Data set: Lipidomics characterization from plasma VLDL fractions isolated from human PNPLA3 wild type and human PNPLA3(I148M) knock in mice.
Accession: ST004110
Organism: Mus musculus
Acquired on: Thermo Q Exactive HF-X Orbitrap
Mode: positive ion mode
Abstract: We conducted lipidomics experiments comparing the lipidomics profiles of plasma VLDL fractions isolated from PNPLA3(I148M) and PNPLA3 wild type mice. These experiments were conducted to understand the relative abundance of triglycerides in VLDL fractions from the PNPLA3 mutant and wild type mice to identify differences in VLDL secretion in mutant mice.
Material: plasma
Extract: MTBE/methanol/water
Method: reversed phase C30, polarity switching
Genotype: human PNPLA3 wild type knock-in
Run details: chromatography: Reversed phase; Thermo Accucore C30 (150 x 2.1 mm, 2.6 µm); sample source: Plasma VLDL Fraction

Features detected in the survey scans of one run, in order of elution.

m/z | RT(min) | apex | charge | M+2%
301.1620 | 20.71 | 2.1e5 | - | -
384.3472 | 20.71 | 2.0e5 | - | -
341.1567 | 20.71 | 2.0e5 | - | -
261.1961 | 20.71 | 1.9e5 | - | -
227.1002 | 20.73 | 2.9e5 | - | -
269.1604 | 20.73 | 2.8e5 | - | -
235.1302 | 20.73 | 2.7e5 | - | -
799.6797 | 20.73 | 2.6e5 | - | -
343.2241 | 20.73 | 2.3e5 | - | -
281.1592 | 20.73 | 1.9e5 | - | -
360.1801 | 20.73 | 1.7e5 | - | -
240.1083 | 20.73 | 1.7e5 | - | -
701.5829 | 20.73 | 1.6e5 | - | -
350.2664 | 20.74 | 3.4e5 | - | -
415.2113 | 20.74 | 3.1e5 | - | -
283.1873 | 20.74 | 2.3e5 | - | -
1071.9405 | 20.74 | 2.2e5 | - | -
248.1869 | 20.74 | 2.1e5 | - | -
373.1831 | 20.74 | 1.9e5 | - | -
286.2373 | 20.74 | 1.8e5 | - | -
204.1242 | 20.74 | 1.8e5 | - | -
996.8015 | 20.76 | 3.8e5 | 1 | -
260.1354 | 20.76 | 3.7e5 | - | -
729.6568 | 20.76 | 3.3e5 | - | -
768.7081 | 20.76 | 3.2e5 | - | -
241.1295 | 20.76 | 2.4e5 | - | -
294.1552 | 20.76 | 1.8e5 | - | -
210.1794 | 20.76 | 1.7e5 | - | -
837.5915 | 20.76 | 1.6e5 | - | -
889.7994 | 20.77 | 4.8e5 | - | -
914.8036 | 20.77 | 4.5e5 | - | -
211.9349 | 20.77 | 3.3e5 | - | -
276.1066 | 20.77 | 3.0e5 | - | -
1003.8634 | 20.77 | 2.9e5 | - | -
549.4864 | 20.77 | 2.9e5 | - | -
771.6708 | 20.77 | 1.9e5 | - | -
573.4874 | 20.79 | 5.5e5 | - | -
211.6901 | 20.79 | 4.5e5 | - | -
903.7847 | 20.79 | 3.7e5 | - | -
888.7981 | 20.79 | 3.2e5 | - | -
746.6602 | 20.80 | 3.8e5 | - | -
936.7959 | 20.80 | 3.0e5 | - | -
323.1452 | 20.80 | 3.0e5 | - | -
345.1884 | 20.80 | 2.2e5 | - | -
600.4692 | 20.80 | 2.1e5 | - | -
1055.8952 | 20.82 | 5.2e5 | 1 | -
700.6065 | 20.82 | 4.6e5 | - | -
207.1604 | 20.82 | 4.2e5 | - | -
364.3420 | 20.82 | 3.7e5 | - | -
279.1814 | 20.82 | 3.3e5 | - | -
248.1352 | 20.82 | 3.0e5 | - | -
283.2128 | 20.82 | 3.0e5 | - | -
290.2337 | 20.82 | 2.7e5 | - | -
855.7454 | 20.83 | 5.6e5 | - | -
224.8591 | 20.83 | 5.3e5 | 3 | -
953.8213 | 20.83 | 4.4e5 | - | -
229.1659 | 20.83 | 3.1e5 | - | -
351.3295 | 20.83 | 2.8e5 | - | -
269.1972 | 20.83 | 2.8e5 | - | -
546.2851 | 20.84 | 3.6e5 | - | -
276.1190 | 20.84 | 3.6e5 | - | -
701.6549 | 20.84 | 3.5e5 | - | -
213.1709 | 20.84 | 2.8e5 | - | -
246.1204 | 20.84 | 2.7e5 | - | -
339.1392 | 20.84 | 2.6e5 | - | -
420.3328 | 20.84 | 2.5e5 | - | -
204.1594 | 20.84 | 2.0e5 | - | -
251.1500 | 20.86 | 5.0e5 | - | -
231.0932 | 20.86 | 4.7e5 | - | -
319.1725 | 20.86 | 4.7e5 | - | -
337.2343 | 20.86 | 2.3e5 | - | -
246.1278 | 20.87 | 5.2e5 | - | -
263.1250 | 20.87 | 4.4e5 | - | -
991.7691 | 20.87 | 4.4e5 | - | -
213.0982 | 20.87 | 3.7e5 | - | -
665.5988 | 20.87 | 3.5e5 | - | -
301.4882 | 20.87 | 2.9e5 | - | -
686.6574 | 20.87 | 2.8e5 | - | -
338.2170 | 20.87 | 2.5e5 | - | -
341.1933 | 20.87 | 2.5e5 | - | -
254.1245 | 20.89 | 3.7e5 | - | -
280.0966 | 20.89 | 3.4e5 | - | -
354.3366 | 20.89 | 3.0e5 | - | -
313.1618 | 20.89 | 2.4e5 | - | -
237.1955 | 20.90 | 2.8e5 | - | -
453.3979 | 20.90 | 2.5e5 | - | -
329.1568 | 20.90 | 1.9e5 | - | -
210.1601 | 20.90 | 1.7e5 | - | -
443.3343 | 20.92 | 3.4e5 | - | -
277.1406 | 20.92 | 3.1e5 | - | -
285.1670 | 20.92 | 2.8e5 | - | -
255.0852 | 20.92 | 2.7e5 | - | -
667.6627 | 20.92 | 2.5e5 | - | -
249.1553 | 20.92 | 2.4e5 | - | -
271.1765 | 20.92 | 2.2e5 | - | -
331.1724 | 20.93 | 5.3e5 | - | -
333.1882 | 20.93 | 3.5e5 | - | -
589.6033 | 20.93 | 3.3e5 | - | -
268.1022 | 20.93 | 2.0e5 | - | -
225.2073 | 20.93 | 1.5e5 | - | -
